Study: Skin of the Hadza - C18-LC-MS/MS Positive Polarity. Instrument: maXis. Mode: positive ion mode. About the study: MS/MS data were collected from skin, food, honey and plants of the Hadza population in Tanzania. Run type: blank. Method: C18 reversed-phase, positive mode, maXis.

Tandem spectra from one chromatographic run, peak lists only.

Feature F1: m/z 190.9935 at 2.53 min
m/e	Relative intensity
167.9778	1.00
149.9681	0.17
139.9823	0.15
144.9620	0.14
160.0777	0.12
143.9989	0.11
166.9834	0.10
182.9927	0.09
140.9872	0.09
150.9667	0.09

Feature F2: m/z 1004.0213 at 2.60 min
m/e	Relative intensity
943.9962	1.00
945.0102	0.38
944.9718	0.34
943.8359	0.32
944.1054	0.31
863.9849	0.29
915.0999	0.28
911.2488	0.27
856.0438	0.26
949.4637	0.26

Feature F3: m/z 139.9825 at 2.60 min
m/e	Relative intensity
82.0237	1.00
139.9805	0.51
120.0196	0.46
115.9682	0.32
121.9738	0.32
80.9433	0.31
137.0535	0.30
116.9638	0.28
108.9625	0.27
98.9888	0.23

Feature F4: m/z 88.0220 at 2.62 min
m/e	Relative intensity
87.9935	1.00
88.1820	0.35
88.0290	0.30

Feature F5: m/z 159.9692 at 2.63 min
m/e	Relative intensity
159.9668	1.00
107.0987	0.73
97.9697	0.70
110.9873	0.59
141.9621	0.59
146.0653	0.58
119.9763	0.55
97.9886	0.52
137.9911	0.52
117.9790	0.49

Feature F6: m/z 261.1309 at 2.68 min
m/e	Relative intensity
261.1307	1.00
103.0998	0.22
174.0046	0.22
143.9965	0.21
218.1586	0.20
194.9457	0.15
238.0379	0.15
221.0463	0.13
222.0033	0.13
186.1096	0.13

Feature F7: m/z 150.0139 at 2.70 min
m/e	Relative intensity
132.0074	1.00
140.9849	0.51
130.9687	0.47
105.9656	0.45
140.0375	0.45
121.9684	0.43
131.9740	0.42
147.9456	0.41
132.9672	0.32
131.0302	0.27

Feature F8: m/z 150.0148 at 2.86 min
m/e	Relative intensity
150.0125	1.00
135.0294	0.38
139.9834	0.37
146.0341	0.37
109.9508	0.35
105.0368	0.32
102.0106	0.31
88.0085	0.28
130.9597	0.25
99.0107	0.24

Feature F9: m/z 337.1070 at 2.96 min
m/e	Relative intensity
337.1060	1.00
242.9214	0.53
95.0779	0.49
118.0890	0.46
235.9412	0.39
319.0472	0.39
268.1322	0.37
278.8969	0.34
239.0880	0.33
274.8510	0.30

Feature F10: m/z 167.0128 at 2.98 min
m/e	Relative intensity
84.9579	1.00
124.0887	0.73
144.0003	0.57
125.9902	0.54
159.0680	0.46
148.9675	0.41
121.9727	0.39
155.9813	0.39
149.9566	0.38
114.9684	0.35

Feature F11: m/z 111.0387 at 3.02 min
m/e	Relative intensity
87.0016	1.00
88.0226	0.89
99.0100	0.53
82.0183	0.48
100.0261	0.44
77.9976	0.38
98.0199	0.36
102.9362	0.10

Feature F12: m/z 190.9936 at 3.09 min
m/e	Relative intensity
167.9765	1.00
149.9655	0.47
142.0204	0.40
117.9678	0.31
167.0379	0.31
116.9744	0.27
169.9680	0.27
130.0848	0.26
131.0753	0.26
108.9418	0.25

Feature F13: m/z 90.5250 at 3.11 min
m/e	Relative intensity
79.0182	1.00
88.0216	0.98
87.0094	0.15
79.0811	0.14

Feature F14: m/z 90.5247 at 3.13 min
m/e	Relative intensity
79.0168	1.00
88.0205	0.93
76.5138	0.54
89.0239	0.52
90.5284	0.47
88.5256	0.45

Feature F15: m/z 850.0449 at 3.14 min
m/e	Relative intensity
808.0027	1.00
850.0496	0.75
431.9653	0.43
645.0884	0.42
173.9937	0.40
482.7425	0.40
152.0456	0.39
564.8517	0.39
396.8032	0.37
339.9431	0.34

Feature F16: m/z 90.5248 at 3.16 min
m/e	Relative intensity
88.0217	1.00
80.8144	0.53
79.0175	0.52
88.6996	0.07

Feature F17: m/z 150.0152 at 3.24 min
m/e	Relative intensity
109.0333	1.00
146.0364	0.95
108.9834	0.94
93.0322	0.85
137.0561	0.80
115.9684	0.75
132.0034	0.69
89.0598	0.67
90.9744	0.51

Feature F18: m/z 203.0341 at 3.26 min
m/e	Relative intensity
180.0214	1.00
162.0108	0.83
146.0410	0.65
163.0026	0.65
145.0097	0.60
97.9923	0.59
139.9972	0.58
194.0304	0.57
158.9600	0.51
131.9692	0.48

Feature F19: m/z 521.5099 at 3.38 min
m/e	Relative intensity
507.5019	1.00
498.4950	0.86
449.4234	0.71
360.8718	0.62
314.3764	0.48
351.8904	0.47
235.9257	0.44
518.6611	0.44
394.0124	0.43
293.0875	0.42

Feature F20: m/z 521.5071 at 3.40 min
m/e	Relative intensity
507.5047	1.00
456.8813	0.77
420.4289	0.76
403.9010	0.68
414.0894	0.67
451.9608	0.65
327.0624	0.60
214.0464	0.58
327.3430	0.58
168.9797	0.54

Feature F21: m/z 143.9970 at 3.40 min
m/e	Relative intensity
125.9857	1.00
104.0062	0.59
122.0189	0.57
83.0172	0.56
125.9550	0.49
143.9941	0.46
102.9686	0.38
121.9667	0.38
103.9595	0.34

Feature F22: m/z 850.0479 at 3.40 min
m/e	Relative intensity
808.0031	1.00
850.0477	0.53
636.9706	0.49
616.7021	0.49
791.1661	0.41
526.3787	0.41
675.9763	0.36
667.9108	0.34
633.7933	0.34
705.8565	0.34

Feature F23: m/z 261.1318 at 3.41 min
m/e	Relative intensity
261.1350	1.00
143.9957	0.37
109.0291	0.26
119.9632	0.26
162.0104	0.22
127.8881	0.20
145.1057	0.20
203.0282	0.19
238.9345	0.19
200.1348	0.18

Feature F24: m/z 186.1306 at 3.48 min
m/e	Relative intensity
163.1161	1.00
186.1318	0.59
181.1260	0.54
164.1168	0.50
162.0060	0.32
143.9914	0.31
170.9546	0.25
145.0025	0.22
78.9539	0.21
145.1004	0.20

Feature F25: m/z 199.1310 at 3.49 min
m/e	Relative intensity
199.1310	1.00
157.9864	0.55
159.9677	0.53
140.1102	0.51
157.0058	0.50
175.0050	0.43
196.1325	0.43
183.1448	0.39
116.9960	0.38
176.9567	0.38

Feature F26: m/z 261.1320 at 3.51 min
m/e	Relative intensity
261.1305	1.00
203.0334	0.44
238.9187	0.28
213.9791	0.27
229.0625	0.25
162.0067	0.25
143.9934	0.24
133.9178	0.24
101.0587	0.23
219.9886	0.22

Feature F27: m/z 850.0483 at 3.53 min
m/e	Relative intensity
850.0527	1.00
808.0028	0.96
729.1658	0.68
808.9899	0.67
715.9868	0.56
499.9481	0.54
791.7142	0.51
411.7422	0.50
359.0241	0.48
563.9510	0.48

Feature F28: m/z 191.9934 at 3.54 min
m/e	Relative intensity
167.9780	1.00
139.9810	0.44
149.9658	0.44
167.9465	0.34
98.9533	0.27
116.9682	0.25
115.0772	0.25
152.9519	0.24
169.9697	0.23
121.9749	0.21

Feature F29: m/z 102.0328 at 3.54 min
m/e	Relative intensity
88.0223	1.00
79.0164	0.82
97.0279	0.45
98.0307	0.23
75.0084	0.16
100.0302	0.15
91.0277	0.13
84.9595	0.11

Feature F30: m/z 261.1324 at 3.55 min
m/e	Relative intensity
261.1300	1.00
171.9936	0.24
143.9964	0.19
172.9937	0.17
162.0089	0.17
101.9502	0.16
205.9821	0.16
97.9944	0.16
81.0382	0.15
192.0170	0.15

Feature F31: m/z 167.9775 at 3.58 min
m/e	Relative intensity
143.9998	1.00
144.9620	0.65
167.9738	0.63
102.9706	0.62
125.9865	0.60
98.9573	0.59
84.9645	0.58
154.9699	0.51
128.0229	0.46
133.9318	0.42

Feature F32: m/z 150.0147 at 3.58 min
m/e	Relative intensity
150.0183	1.00
89.0579	0.71
131.9991	0.60
119.0004	0.44
137.0607	0.39
125.9661	0.26
128.0229	0.08

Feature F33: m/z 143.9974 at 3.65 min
m/e	Relative intensity
84.9567	1.00
122.0177	0.90
104.0204	0.65
121.9668	0.65
101.0327	0.61
121.0651	0.57
125.9859	0.54
126.9877	0.50
127.0415	0.48
97.9903	0.47

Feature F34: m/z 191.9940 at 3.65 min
m/e	Relative intensity
167.9754	1.00
149.9655	0.74
168.9469	0.34
149.0767	0.33
175.0938	0.27
169.9499	0.26
139.9799	0.26
141.0200	0.25
151.9476	0.25
105.9595	0.25

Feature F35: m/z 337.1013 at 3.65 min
m/e	Relative intensity
283.1291	1.00
261.1201	0.71
318.1062	0.64
300.9336	0.63
266.9448	0.53
188.8751	0.49
245.0700	0.49
264.1229	0.37
296.9461	0.23
180.0992	0.06

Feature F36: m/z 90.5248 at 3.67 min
m/e	Relative intensity
88.0219	1.00
79.0164	0.65
89.0182	0.34
87.0038	0.26
78.9361	0.10
86.9111	0.05

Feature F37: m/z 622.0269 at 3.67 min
m/e	Relative intensity
622.0293	1.00
155.0362	0.69
362.0089	0.66
477.0149	0.62
620.3145	0.59
520.0103	0.57
558.0300	0.57
515.7799	0.52
539.9881	0.51
331.9493	0.49

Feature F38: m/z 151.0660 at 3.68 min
m/e	Relative intensity
129.0210	1.00
124.0872	0.58
116.0044	0.57
130.0370	0.52
123.0043	0.45
146.0335	0.44
105.0710	0.41
145.1052	0.40
136.9741	0.26
136.0867	0.05

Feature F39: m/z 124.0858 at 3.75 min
m/e	Relative intensity
124.0873	1.00
100.0356	0.34
105.0321	0.31
119.0410	0.23

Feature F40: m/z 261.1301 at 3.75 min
m/e	Relative intensity
261.1327	1.00
210.0817	0.43
222.0065	0.39
143.9934	0.37
203.0371	0.35
180.0213	0.31
205.9954	0.28
164.9226	0.27
213.9144	0.27
162.0099	0.26

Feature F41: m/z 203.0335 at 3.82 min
m/e	Relative intensity
162.0054	1.00
143.9979	0.88
200.0940	0.40
142.9742	0.34
180.0241	0.32
101.9578	0.30
178.9986	0.27
181.0125	0.27
197.0101	0.26
97.9881	0.24

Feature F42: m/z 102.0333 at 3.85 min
m/e	Relative intensity
88.0223	1.00
79.0164	0.52
97.0257	0.39
80.0316	0.17
91.0268	0.16
84.9601	0.13
100.0378	0.13
97.1320	0.08
88.0939	0.05

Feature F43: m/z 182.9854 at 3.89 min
m/e	Relative intensity
141.9589	1.00
153.0648	0.75
142.0964	0.75
97.9672	0.64
140.9516	0.60
102.9684	0.54
180.0193	0.51
113.9600	0.49
179.0043	0.47
151.0740	0.46

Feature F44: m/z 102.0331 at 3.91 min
m/e	Relative intensity
79.0162	1.00
88.0226	0.60
84.9558	0.33
100.0295	0.24
97.0291	0.21
91.0237	0.19
96.0341	0.18
87.9580	0.16
98.9434	0.07
88.0960	0.07

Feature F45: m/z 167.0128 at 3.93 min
m/e	Relative intensity
125.9889	1.00
124.0887	0.58
143.9991	0.58
102.9715	0.46
151.9920	0.46
123.1194	0.40
157.0858	0.37
84.9595	0.36
133.0542	0.33
137.0607	0.32

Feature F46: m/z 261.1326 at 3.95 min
m/e	Relative intensity
261.1326	1.00
186.1123	0.41
203.0433	0.41
251.1837	0.31
144.0007	0.23
259.1198	0.22
109.0270	0.22
90.0608	0.21
221.1109	0.20
180.0256	0.19

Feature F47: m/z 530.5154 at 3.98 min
m/e	Relative intensity
102.0689	1.00
478.5295	0.66
243.1481	0.61
305.0947	0.61
398.3707	0.58
519.5233	0.57
439.4286	0.47
454.4799	0.47
275.9568	0.46
445.0227	0.46

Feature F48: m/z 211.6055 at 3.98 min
m/e	Relative intensity
120.9868	1.00
153.1317	0.77
130.0875	0.59
195.1180	0.58
145.0532	0.57
185.9851	0.57
197.0196	0.56
125.9877	0.54
132.8871	0.51
143.9944	0.51

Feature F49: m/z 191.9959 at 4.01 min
m/e	Relative intensity
167.9774	1.00
107.9608	0.62
143.0727	0.56
131.1010	0.50
149.9598	0.48
134.0196	0.45
99.0604	0.43
137.0634	0.43
170.9761	0.43
98.9753	0.42

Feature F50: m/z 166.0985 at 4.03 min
m/e	Relative intensity
124.0882	1.00
162.0100	0.93
84.9603	0.83
140.0615	0.74
166.1005	0.73
106.9428	0.67
102.9871	0.60
143.9951	0.60
125.9878	0.58
86.9543	0.56

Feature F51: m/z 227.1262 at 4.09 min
m/e	Relative intensity
227.1273	1.00
162.0158	0.34
116.0029	0.20
210.1150	0.19
185.9257	0.18
167.9995	0.18
173.9893	0.17
95.0852	0.17
167.0268	0.16
130.0854	0.16

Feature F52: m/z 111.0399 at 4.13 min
m/e	Relative intensity
88.0238	1.00
87.0042	0.74
79.0160	0.43
90.0080	0.31
109.1413	0.26
77.9995	0.20
109.0229	0.10
99.1176	0.09

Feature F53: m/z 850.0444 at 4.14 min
m/e	Relative intensity
808.0033	1.00
520.1196	0.45
618.7760	0.45
740.6981	0.44
258.9655	0.41
137.0790	0.40
83.0224	0.39
696.9877	0.39
508.7606	0.37
700.7720	0.37

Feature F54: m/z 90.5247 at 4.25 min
m/e	Relative intensity
88.0236	1.00
79.0176	0.28
88.0025	0.25
90.5240	0.24
76.5137	0.21
88.5161	0.20
79.4651	0.13
87.5461	0.05

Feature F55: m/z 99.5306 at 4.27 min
m/e	Relative intensity
78.9997	1.00
88.0081	0.97
88.0233	0.90
90.0076	0.86
97.0286	0.61

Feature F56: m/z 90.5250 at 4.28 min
m/e	Relative intensity
88.0208	1.00
90.5252	0.64
79.0167	0.61
87.0000	0.55
88.3460	0.11

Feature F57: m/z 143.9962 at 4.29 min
m/e	Relative intensity
143.9990	1.00
121.9714	0.76
84.9599	0.64
125.9862	0.51
102.9662	0.43
122.0865	0.23

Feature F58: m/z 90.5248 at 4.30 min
m/e	Relative intensity
79.0171	1.00
88.0208	0.83
88.0866	0.05

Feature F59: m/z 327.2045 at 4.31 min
m/e	Relative intensity
214.1202	1.00
192.1600	0.18
215.1234	0.16
136.0730	0.16
257.0401	0.12
216.1279	0.12
303.9418	0.11
316.6790	0.11
247.0037	0.11
177.1127	0.10

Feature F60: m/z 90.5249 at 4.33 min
m/e	Relative intensity
88.0263	1.00
79.0186	0.32
82.9972	0.29
86.0552	0.28
79.0830	0.11
79.0618	0.07
